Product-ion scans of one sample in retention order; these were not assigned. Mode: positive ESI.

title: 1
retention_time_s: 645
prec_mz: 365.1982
peak_mz: [365.1954, 145.1033, 200.9963, 170.9949, 157.0120, 159.1160, 191.0016, 283.0889, 183.0290, 155.0082, 171.0342, 213.0297, 83.0883, 199.0010, 181.0547, 363.2033, 179.0394, 174.9912, 363.1570, 189.0048, 133.1009, 221.0568, 199.0288, 342.7095, 164.9950, 119.0864, 111.1181, 176.9887]
intensity: [999, 127, 102, 95, 90, 90, 87, 87, 84, 82, 82, 82, 80, 80, 79, 77, 75, 74, 70, 68, 63, 63, 62, 62, 60, 57, 55, 55]

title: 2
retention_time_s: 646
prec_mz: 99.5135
peak_mz: [97.0137, 98.0050, 88.0062, 89.0062, 96.9943]
intensity: [999, 461, 410, 256, 205]

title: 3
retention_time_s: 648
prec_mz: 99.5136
peak_mz: [97.0117, 88.0047, 88.0945, 89.0037, 80.0001]
intensity: [999, 868, 202, 95, 83]

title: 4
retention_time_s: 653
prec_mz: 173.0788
peak_mz: [173.0803, 155.9723, 161.9765, 151.9366, 128.1433, 75.0562, 130.0626, 133.9299, 138.9659, 106.0608, 153.9588]
intensity: [999, 238, 220, 128, 123, 106, 106, 79, 75, 62, 62]

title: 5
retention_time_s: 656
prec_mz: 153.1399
peak_mz: [153.1393, 112.9700, 94.9001, 113.9607, 137.0641]
intensity: [999, 172, 146, 76, 55]

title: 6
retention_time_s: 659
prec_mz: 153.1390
peak_mz: [153.1410, 110.9765, 135.1008, 137.9465, 130.9981, 135.9278, 126.9731, 112.9125]
intensity: [999, 110, 110, 94, 79, 79, 67, 51]

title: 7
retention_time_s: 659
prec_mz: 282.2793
peak_mz: [282.2768, 258.9006, 138.1282, 197.1871, 251.9241, 198.9471, 279.9074, 149.1372, 263.2369, 82.0678, 143.1099, 240.2710, 220.8645, 235.2036, 249.9026, 134.0917, 140.0016, 215.8546, 240.9092, 243.8846, 267.0864, 191.0047, 218.8804, 230.8846, 239.1472, 233.9013, 259.8901, 215.2126]
intensity: [999, 171, 147, 99, 90, 84, 84, 81, 81, 78, 78, 78, 75, 69, 69, 66, 66, 63, 63, 63, 63, 60, 51, 51, 51, 48, 45, 42]

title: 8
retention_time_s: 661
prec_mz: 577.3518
peak_mz: [577.3435, 575.4688, 147.1181, 575.3655, 557.4481, 559.4680, 561.4568, 146.9113, 229.1496, 410.8780, 91.0418, 441.3936, 541.0195, 574.4471, 558.4568, 379.2839, 412.8076, 371.8162, 391.3662, 282.2829, 347.8389, 531.3600, 119.0887, 477.7721, 159.1062, 254.8543, 375.3290, 474.3804]
intensity: [999, 465, 415, 336, 311, 277, 262, 203, 188, 188, 183, 183, 183, 183, 178, 173, 173, 168, 163, 158, 158, 158, 153, 153, 148, 148, 148, 148]

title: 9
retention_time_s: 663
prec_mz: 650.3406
peak_mz: [650.3393, 366.1368, 264.2724, 186.0758, 204.0876, 648.4658, 278.9997, 138.0534, 367.1486, 252.2668, 647.4277, 299.0215, 647.4717, 641.3489, 144.0658, 384.7871, 425.0614, 518.5049, 291.0100, 366.1035, 648.4218, 123.1198, 278.9687, 513.4630, 633.5278, 634.4847, 141.9485, 247.2465]
intensity: [999, 704, 588, 359, 339, 197, 194, 151, 148, 142, 142, 139, 127, 125, 122, 113, 110, 110, 104, 101, 101, 98, 98, 98, 98, 98, 96, 96]

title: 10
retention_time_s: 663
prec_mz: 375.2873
peak_mz: [375.2880, 271.1393, 352.1106, 99.0458, 244.8496, 239.0617, 170.9414, 288.9265, 372.8319, 356.2640, 130.0678, 177.0217, 373.1541]
intensity: [999, 110, 110, 83, 76, 72, 62, 62, 52, 48, 41, 41, 41]

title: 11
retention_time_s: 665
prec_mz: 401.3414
peak_mz: [401.3419, 137.1362, 211.1521, 314.9887, 221.1778, 117.9622, 225.1582, 249.2558, 344.8415, 175.1078, 109.0658, 365.3219, 86.0979, 312.7776, 366.2118, 143.0854, 281.2283, 360.8600, 196.9734, 341.2846, 353.8464, 399.3073, 139.0745, 149.1283, 121.0970, 161.1337, 184.8884, 383.2752]
intensity: [999, 49, 49, 47, 44, 40, 39, 39, 39, 38, 37, 37, 34, 34, 34, 31, 31, 31, 30, 30, 30, 30, 29, 29, 27, 27, 27, 27]

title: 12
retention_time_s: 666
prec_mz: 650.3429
peak_mz: [650.3425, 366.1418, 186.0770, 204.0886, 264.2683, 144.0649, 367.1432, 648.4647, 138.0554, 279.0046, 252.2659, 205.0856, 168.0676, 518.4961, 280.9932, 247.1618, 643.3414, 264.2050, 536.4950, 381.0328, 202.9941, 647.4752, 304.1790, 247.2422, 537.5068, 332.0226, 212.9774, 265.2726]
intensity: [999, 682, 440, 398, 365, 349, 224, 220, 208, 194, 190, 172, 170, 143, 137, 133, 131, 123, 115, 109, 107, 103, 97, 93, 93, 91, 89, 89]

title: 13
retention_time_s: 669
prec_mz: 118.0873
peak_mz: [118.0873, 93.9462, 94.9445, 100.1171]
intensity: [999, 61, 50, 50]

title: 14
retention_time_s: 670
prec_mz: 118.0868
peak_mz: [118.0869, 76.9370]
intensity: [999, 82]

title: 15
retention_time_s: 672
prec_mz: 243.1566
peak_mz: [228.1485, 231.1490, 166.9830, 232.1602, 190.0006, 219.1404, 229.1389, 115.9653, 197.0963, 158.9837, 146.9653, 186.9898, 178.9761, 232.0582, 191.0289, 220.1426, 187.9862, 145.9593, 217.0470, 240.1506, 193.0246, 203.0264, 219.0541, 241.1585, 193.9893, 226.1619, 157.9773, 207.0314]
intensity: [999, 323, 311, 292, 265, 227, 200, 192, 173, 165, 154, 154, 135, 135, 127, 127, 115, 111, 111, 111, 108, 108, 108, 108, 100, 100, 92, 88]

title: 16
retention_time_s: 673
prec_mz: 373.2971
peak_mz: [373.2976, 166.9846, 168.9807, 85.1024, 173.0111, 130.9948, 205.0327, 191.0202, 218.0565, 207.0320, 130.9668, 99.1126, 370.2451, 164.9741, 93.0586, 192.0284, 219.0210, 118.9498, 160.0047, 342.2325, 148.9709, 263.0745, 293.1890, 219.0577, 147.0758, 266.1845, 348.1714, 175.0099]
intensity: [999, 165, 102, 69, 64, 60, 53, 51, 51, 48, 43, 37, 37, 35, 31, 31, 31, 30, 28, 28, 27, 27, 27, 26, 25, 25, 25, 23]

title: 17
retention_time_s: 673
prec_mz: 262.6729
peak_mz: [240.1548, 231.1534, 228.1477, 229.1490, 261.1340, 190.0002, 168.9794, 219.1420, 241.1586, 251.1626, 232.1516, 205.0324, 85.1027, 158.9789, 157.9765, 193.0131, 201.1316, 191.0185, 218.0462, 242.1584, 230.8416, 232.1740, 259.0823, 120.9589, 131.9985, 208.0100, 187.0104, 152.0712]
intensity: [999, 914, 824, 530, 506, 441, 329, 311, 291, 260, 240, 219, 215, 215, 195, 195, 175, 157, 144, 144, 137, 137, 137, 133, 133, 127, 123, 120]

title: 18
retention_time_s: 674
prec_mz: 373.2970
peak_mz: [373.2966, 219.0537, 191.0248, 166.9844, 217.0326, 205.0356, 158.9940, 219.0272, 145.9753, 178.9856, 172.9858, 203.0237, 188.0130, 207.0309, 371.7920, 148.9732, 168.8685, 187.0310, 199.0430, 85.1018, 146.9840, 184.8881, 208.0314, 167.9699, 221.0242, 130.9948, 142.9863, 168.9785]
intensity: [999, 191, 173, 104, 92, 83, 64, 58, 57, 50, 47, 47, 44, 44, 44, 43, 43, 42, 42, 39, 37, 36, 36, 35, 35, 33, 33, 33]

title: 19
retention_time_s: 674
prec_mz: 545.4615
peak_mz: [373.2968, 374.2952, 373.7982, 375.3011, 374.7940, 543.3966, 371.8043, 166.9873, 93.0568, 493.2987, 419.2737, 219.0487, 372.3143, 370.2428, 372.2332, 495.3106, 374.2180, 420.2841, 207.0309, 372.8020, 85.1039, 376.2937, 372.7544, 205.0426, 306.1801, 443.2262, 472.2184, 281.2140]
intensity: [999, 397, 371, 102, 92, 78, 68, 66, 55, 51, 48, 41, 41, 39, 38, 36, 32, 31, 29, 28, 27, 25, 23, 23, 23, 23, 23, 22]

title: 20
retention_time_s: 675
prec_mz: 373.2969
peak_mz: [373.2994, 205.0359, 371.2708, 217.0343, 219.0498, 166.9866, 187.0301, 194.9413, 333.1722, 118.9614, 361.0778, 135.9648, 201.0416, 170.9954, 171.0332, 235.0527, 287.1123, 337.2292, 167.9849, 347.1299, 364.3556, 193.0119, 352.8091, 183.0626, 281.0508, 173.0227, 185.0015, 190.9974]
intensity: [999, 311, 245, 189, 139, 136, 132, 112, 109, 96, 93, 89, 89, 86, 86, 83, 79, 79, 76, 76, 76, 73, 73, 69, 69, 66, 66, 66]

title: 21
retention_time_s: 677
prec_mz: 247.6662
peak_mz: [124.0887, 236.1581, 216.0612, 225.1557, 85.1030, 178.1042, 225.1297, 167.0425, 140.9962, 227.1538, 125.0890, 203.9401, 189.0373, 156.9902, 192.0314, 223.1647, 230.0809, 157.0813, 219.0497, 142.9909, 191.0298, 171.0928, 172.1017, 190.1134, 203.0594, 216.1538, 139.9910, 115.9601]
intensity: [999, 623, 328, 315, 259, 235, 235, 226, 218, 214, 210, 194, 182, 166, 162, 158, 154, 150, 146, 142, 138, 133, 133, 133, 133, 133, 129, 125]

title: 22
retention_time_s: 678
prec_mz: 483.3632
peak_mz: [483.3606, 324.2671, 364.9975, 424.3828, 263.1376, 419.2544, 251.0361, 369.1364, 464.3401, 268.9253, 434.5299, 438.3695, 481.3263, 131.0425, 409.7811, 283.1700, 382.3123, 403.2000, 449.7444, 139.0713, 149.1298, 277.1522, 325.2823, 367.3251, 399.2719, 212.0249, 382.0387, 465.3519]
intensity: [999, 247, 156, 139, 132, 122, 119, 108, 108, 105, 105, 102, 102, 98, 98, 95, 88, 88, 88, 81, 81, 81, 81, 81, 81, 78, 78, 78]

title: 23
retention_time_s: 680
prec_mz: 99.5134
peak_mz: [88.0060, 97.0128, 89.0054, 92.9489]
intensity: [999, 818, 350, 208]

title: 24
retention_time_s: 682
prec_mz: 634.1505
peak_mz: [634.1495, 357.0650, 300.0583, 373.1034, 224.0662, 227.0446, 375.0982, 302.0562, 358.0793, 223.0611, 299.0653, 207.0328, 225.0558, 355.0677, 288.0071, 356.0694, 447.1115, 283.0500, 372.1131, 267.0019, 268.9904, 448.1212, 267.9975, 211.0146, 168.0573, 631.4449, 301.0660, 571.5060]
intensity: [999, 154, 139, 119, 105, 103, 93, 76, 72, 69, 68, 65, 60, 57, 56, 55, 55, 54, 52, 51, 47, 47, 46, 42, 41, 41, 40, 40]

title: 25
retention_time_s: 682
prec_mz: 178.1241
peak_mz: [178.1232, 119.0497, 121.0578, 118.9436, 135.0311, 135.9230, 170.9651]
intensity: [999, 168, 83, 68, 68, 48, 38]

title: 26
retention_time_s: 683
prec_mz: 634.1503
peak_mz: [634.1494, 357.0658, 223.0650, 373.0988, 358.0710, 372.0992, 300.0640, 375.1010, 301.0566, 356.0743, 267.9911, 374.0955, 224.0683, 270.0060, 631.3906, 371.1029, 287.0054, 299.0636, 266.9982, 225.0603, 355.0660, 448.1236, 226.0601, 227.0418, 227.0632, 283.0272, 284.0376, 446.1161]
intensity: [999, 111, 107, 106, 95, 94, 70, 70, 68, 57, 56, 47, 46, 46, 44, 39, 39, 38, 36, 34, 34, 31, 31, 30, 29, 28, 28, 28]

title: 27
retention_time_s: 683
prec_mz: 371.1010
peak_mz: [355.0661, 285.0078, 266.9969, 369.2082, 371.0976, 369.4252, 356.0686, 184.8892, 318.8216, 185.0658, 311.0967, 134.9989, 227.0369, 112.0874, 149.0496, 269.0143, 129.0166, 194.0000, 357.0299, 125.1306, 198.2244, 225.0424, 268.2715, 299.0671, 368.4239, 181.0305, 250.9396, 133.0106]
intensity: [999, 280, 212, 202, 168, 133, 127, 123, 116, 113, 106, 103, 99, 92, 92, 92, 89, 89, 89, 82, 82, 82, 82, 82, 82, 79, 79, 75]

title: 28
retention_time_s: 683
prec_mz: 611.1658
peak_mz: [371.0993, 355.0686, 372.1029, 356.0714, 285.0088, 445.1240, 609.3381, 225.0420, 299.0627, 373.1011, 223.0649, 297.0821, 357.0702, 429.0896, 300.0596, 226.0445, 207.0352, 268.9907, 227.0350, 359.0229, 446.1227, 150.0472, 167.0535, 528.1783, 608.4036, 435.3830, 470.1963, 529.1614]
intensity: [999, 614, 357, 323, 306, 245, 225, 194, 179, 179, 155, 155, 143, 137, 112, 84, 81, 74, 72, 71, 69, 63, 58, 58, 58, 56, 54, 54]

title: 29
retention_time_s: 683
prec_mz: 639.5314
peak_mz: [639.5335, 636.1432, 637.1443, 636.4096, 636.0520, 283.1032, 78.0314, 636.0907, 346.2542, 309.1763, 456.3788, 124.0359, 85.0283, 384.3263, 125.0654, 264.2374, 276.1641, 388.2584, 87.0420, 206.2013, 245.2261, 186.0769, 289.2126, 567.1436, 190.8990, 395.1819, 536.4373, 628.3406]
intensity: [999, 225, 177, 46, 37, 28, 27, 27, 25, 25, 22, 20, 20, 20, 19, 19, 19, 19, 18, 18, 18, 17, 17, 17, 17, 17, 17, 17]

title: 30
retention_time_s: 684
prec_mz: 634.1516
peak_mz: [634.1498, 358.0705, 374.1021, 631.4453, 372.1074, 373.1038, 245.2285, 225.0634, 226.0591, 301.0609, 227.0440, 268.9973, 375.0959, 186.1383, 224.0611, 357.0694, 284.0335, 371.1009, 373.1299, 327.0357, 356.0689, 617.5498, 151.0473, 209.0817, 362.0236, 631.4982, 300.0665, 85.0650]
intensity: [999, 212, 182, 123, 110, 99, 88, 85, 78, 77, 73, 70, 70, 67, 67, 65, 64, 64, 64, 61, 61, 61, 57, 57, 56, 54, 53, 49]

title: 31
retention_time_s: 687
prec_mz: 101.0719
peak_mz: [101.0722, 89.0039, 94.0218]
intensity: [999, 112, 75]

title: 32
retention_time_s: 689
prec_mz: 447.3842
peak_mz: [447.3874, 187.0360, 429.3829, 109.1008, 151.0747, 282.8619, 395.7687, 437.3333, 315.2012, 387.3719, 85.1045, 167.1115, 429.2450, 81.0693, 396.0941, 221.1609, 123.0804, 158.0303, 260.8594, 189.0090, 291.2420, 358.2339, 431.3727, 216.1483, 168.0343, 376.9022, 445.2462, 144.0757]
intensity: [999, 403, 330, 260, 133, 115, 115, 115, 112, 109, 100, 100, 94, 91, 91, 85, 82, 82, 82, 79, 79, 79, 79, 76, 73, 73, 73, 70]

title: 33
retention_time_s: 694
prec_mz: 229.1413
peak_mz: [229.1411, 119.9745, 115.9663, 189.1152, 145.9511, 227.1280, 182.9793]
intensity: [999, 171, 109, 101, 97, 93, 82]

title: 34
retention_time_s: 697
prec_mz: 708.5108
peak_mz: [708.5173, 663.4517, 551.3240, 495.2639, 607.3968, 608.4021, 184.0703, 439.2064, 552.3284, 440.2051, 706.5688, 496.2641, 383.1354, 706.4262, 175.1295, 251.0410, 524.4733, 204.0886, 705.4853, 327.0689, 313.2712, 385.1557, 89.0584, 632.0762, 639.2630, 522.4475, 675.4602, 667.1693]
intensity: [999, 803, 467, 380, 315, 288, 229, 211, 199, 193, 161, 158, 155, 155, 122, 122, 122, 116, 113, 110, 107, 95, 92, 89, 86, 83, 83, 80]

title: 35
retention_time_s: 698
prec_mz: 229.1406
peak_mz: [229.1399, 145.9562, 158.9705, 141.9842, 163.9764, 188.9781, 116.0349, 186.9330, 90.9776, 136.9470, 186.9718, 184.8839, 119.9726]
intensity: [999, 153, 142, 117, 95, 91, 87, 87, 80, 80, 80, 73, 62]

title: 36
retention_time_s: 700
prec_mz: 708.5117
peak_mz: [663.4574, 495.2664, 551.3318, 708.5211, 607.3901, 664.4595, 439.2065, 327.0783, 184.0751, 383.1447, 496.2716, 706.5543, 605.4110, 138.0571, 608.3926, 533.4625, 552.3313, 705.4435, 579.9907, 504.7813, 608.4411, 105.0280, 384.1418, 425.7925, 543.5244, 705.6055, 706.4622, 128.0260]
intensity: [999, 868, 659, 644, 637, 501, 478, 278, 239, 239, 208, 201, 193, 177, 177, 150, 135, 131, 127, 123, 120, 112, 104, 104, 104, 100, 100, 96]

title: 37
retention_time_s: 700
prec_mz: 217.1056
peak_mz: [217.1069, 133.9343, 175.9667, 80.9505, 135.9277, 176.0951, 134.9381, 153.9287, 171.0935, 169.9518, 174.9555, 176.9548, 136.8532]
intensity: [999, 205, 180, 151, 146, 127, 112, 112, 112, 93, 93, 88, 68]

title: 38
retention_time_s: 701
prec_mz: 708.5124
peak_mz: [551.3259, 708.5181, 495.2647, 663.4512, 439.2111, 608.4026, 607.3995, 664.4641, 552.3254, 665.4590, 204.0821, 184.0739, 543.5231, 307.1064, 648.4802, 383.1432, 385.1467, 400.8199, 693.5399, 327.0644, 663.5151, 120.0789, 452.7143, 548.6544, 704.2996, 355.2523, 440.2211, 690.5259]
intensity: [999, 804, 741, 715, 460, 380, 370, 228, 222, 169, 149, 146, 132, 112, 112, 109, 103, 103, 103, 99, 99, 96, 96, 96, 96, 93, 93, 93]

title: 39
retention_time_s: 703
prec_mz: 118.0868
peak_mz: [118.0884, 107.0148, 77.9371]
intensity: [999, 114, 53]

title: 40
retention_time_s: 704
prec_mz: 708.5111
peak_mz: [708.5147, 495.2657, 551.3293, 607.3937, 439.2051, 663.4487, 663.4816, 664.4662, 523.4779, 608.3956, 706.4908, 383.1396, 496.2714, 552.3106, 184.0733, 384.1497, 334.1079, 425.2616, 298.2604, 377.1722, 704.9777, 595.6157, 371.2301, 145.0628, 565.5481, 135.0844, 385.1341, 535.1689]
intensity: [999, 881, 735, 630, 280, 277, 255, 242, 216, 216, 213, 200, 143, 137, 134, 134, 124, 124, 121, 118, 111, 108, 99, 95, 95, 92, 89, 89]

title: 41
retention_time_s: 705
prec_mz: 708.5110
peak_mz: [495.2680, 663.4510, 708.5111, 607.3931, 439.2005, 551.3234, 608.3898, 383.1450, 552.3293, 327.0774, 496.2630, 664.4630, 328.0852, 634.4131, 201.1530, 149.1338, 314.2781, 567.9056, 665.4697, 362.1289, 185.0842, 681.4869, 511.3051, 556.7374, 334.8070, 552.3680, 376.8489, 538.4473]
intensity: [999, 930, 829, 767, 562, 395, 395, 274, 260, 232, 212, 194, 166, 163, 160, 139, 139, 132, 132, 125, 118, 114, 111, 111, 108, 108, 104, 104]

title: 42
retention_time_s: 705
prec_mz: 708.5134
peak_mz: [708.5052, 495.2668, 663.4507, 439.2036, 551.3304, 440.2090, 607.3922, 664.4634, 552.3325, 608.4028, 383.1403, 496.2617, 441.2086, 609.4036, 103.0517, 184.0749, 413.3085, 705.5737, 178.1227, 191.1324, 523.4677, 683.5135, 453.1789, 568.5600, 618.3015, 629.4483, 284.3115, 345.1592]
intensity: [999, 843, 637, 600, 552, 349, 322, 314, 285, 283, 206, 182, 172, 119, 103, 103, 98, 92, 87, 87, 87, 85, 79, 79, 79, 79, 77, 77]

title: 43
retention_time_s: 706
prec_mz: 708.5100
peak_mz: [708.5184, 663.4567, 607.3893, 495.2690, 664.4604, 551.3295, 439.2006, 383.1386, 496.2808, 552.3467, 706.4234, 665.4451, 608.3985, 481.0260, 133.1078, 641.1909, 129.9617, 648.4532, 449.3830, 281.0554, 627.8682, 497.2856, 564.5469, 140.1455, 366.1572, 690.7352, 705.5983, 87.0523]
intensity: [999, 671, 542, 288, 286, 257, 195, 168, 150, 139, 121, 105, 83, 66, 62, 59, 58, 58, 56, 51, 51, 50, 50, 48, 46, 45, 45, 43]

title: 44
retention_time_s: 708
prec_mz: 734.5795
peak_mz: [572.5243, 554.5125, 282.2792, 184.0723, 573.5245, 536.5035, 300.2941, 283.2798, 555.5135, 264.2702, 518.4865, 301.2892, 731.5998, 339.2876, 537.5112, 556.5181, 314.2701, 265.2549, 404.0795, 574.5344, 101.0614, 732.5673, 732.6092, 296.2328, 141.1257, 86.0981, 95.0839, 318.3073]
intensity: [999, 546, 528, 432, 296, 202, 167, 159, 155, 145, 76, 70, 64, 57, 51, 48, 47, 46, 41, 39, 38, 37, 36, 35, 34, 33, 33, 33]

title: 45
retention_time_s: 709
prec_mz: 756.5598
peak_mz: [756.5598, 184.0745, 503.3430, 185.0802, 754.4371, 233.1759, 437.8292, 337.2643, 642.9670, 409.7682, 502.3266, 612.4260, 617.2665, 478.9204, 184.0388, 195.0077, 594.5258, 178.0549, 352.2286, 691.5733, 267.2680, 369.3336, 112.0241, 159.0104, 173.1331, 516.4689, 623.4601, 117.0905]
intensity: [999, 507, 26, 18, 18, 18, 18, 17, 17, 14, 14, 14, 14, 14, 13, 13, 13, 13, 13, 13, 12, 12, 12, 12, 12, 12, 12, 11]

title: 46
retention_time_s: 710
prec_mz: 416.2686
peak_mz: [395.7532, 404.7570, 396.7495, 405.2591, 396.2525, 397.2527, 406.2617, 405.7506, 300.2957, 143.0002, 174.0030, 214.0394, 145.0525, 201.0452, 264.0455, 397.7536, 402.6762, 217.0558, 256.1305, 300.1887, 376.2169, 398.2694, 202.0379, 85.0286, 341.7420, 213.0459, 220.0475, 265.1422]
intensity: [999, 524, 395, 346, 235, 230, 217, 209, 160, 142, 129, 111, 106, 103, 103, 101, 98, 95, 95, 95, 90, 90, 83, 80, 80, 77, 77, 77]

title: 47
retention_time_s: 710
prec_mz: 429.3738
peak_mz: [429.3795, 427.3044, 408.2824, 293.8720, 411.3581, 354.1436, 163.0173, 169.0636, 339.1904, 409.7754, 147.0820, 410.2324, 310.8533, 427.2232, 95.0837, 157.1038, 163.1051, 286.1436, 340.0367, 270.1149, 135.1179, 321.3436, 409.2311, 417.3013, 107.0869, 185.0303, 253.1956, 427.2693]
intensity: [999, 586, 174, 156, 156, 152, 148, 148, 139, 135, 130, 126, 122, 122, 113, 113, 113, 113, 113, 100, 96, 96, 96, 96, 91, 91, 87, 87]

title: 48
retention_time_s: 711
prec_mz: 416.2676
peak_mz: [395.7514, 404.7559, 396.7544, 396.2536, 405.7513, 127.0405, 397.7621, 85.0311, 397.2472, 218.0362, 405.2632, 406.2600, 395.7157, 407.2542, 145.0471, 232.0499, 342.1963, 138.9604, 236.9930, 405.2196, 97.0247, 364.3129, 406.7628, 246.9668, 160.0415, 238.9822, 388.1972, 214.0381]
intensity: [999, 677, 338, 289, 185, 175, 126, 125, 121, 100, 100, 100, 94, 87, 85, 82, 80, 75, 75, 73, 71, 71, 71, 66, 62, 62, 62, 61]

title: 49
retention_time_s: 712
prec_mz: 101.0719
peak_mz: [101.0723, 100.0142, 100.1137, 101.1161, 100.0493]
intensity: [999, 87, 62, 51, 30]

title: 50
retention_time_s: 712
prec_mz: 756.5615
peak_mz: [756.5597, 184.0733, 502.3423, 753.5512, 185.0754, 468.3142, 469.3361, 752.5467, 551.5195, 608.0487, 165.0211, 755.0069, 723.4908, 403.2809, 600.8672, 354.1837, 191.1438, 409.2655, 314.0985, 414.2141, 427.9564, 586.4315, 753.4723, 87.0445, 344.9034, 543.5589, 585.9523, 179.0401]
intensity: [999, 206, 18, 15, 13, 10, 9, 9, 8, 8, 8, 8, 7, 7, 7, 7, 7, 7, 7, 7, 7, 7, 7, 6, 6, 6, 6, 6]

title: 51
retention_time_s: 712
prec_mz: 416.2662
peak_mz: [395.7550, 404.7615, 396.7587, 396.2550, 270.2729, 405.2610, 111.1188, 233.8973, 218.9790, 398.4541, 405.7608, 242.8518, 153.0314, 397.2036, 276.0370, 216.0053, 387.7576, 401.0847, 127.0402, 129.0547, 145.0358, 175.0345, 208.0119, 407.2444, 206.0113, 142.0200, 188.0272, 282.0121]
intensity: [999, 569, 498, 451, 179, 161, 147, 143, 140, 136, 136, 132, 125, 125, 118, 115, 107, 107, 104, 104, 104, 104, 104, 100, 97, 93, 93, 93]

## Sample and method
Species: Mus musculus
Instrument: maXis
Study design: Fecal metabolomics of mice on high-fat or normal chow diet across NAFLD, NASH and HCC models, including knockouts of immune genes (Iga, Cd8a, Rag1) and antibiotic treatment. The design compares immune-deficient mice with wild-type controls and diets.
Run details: material: feces; strain: C57Bl/6; genotype: wild type; health: NASH, obesity, HCC; extract: ethanol-water (9:1); method: reverse phase C18, ESI positive, maXis Impact HD; antibiotics: none; time: 11 months; treatment: high-fat diet
Project: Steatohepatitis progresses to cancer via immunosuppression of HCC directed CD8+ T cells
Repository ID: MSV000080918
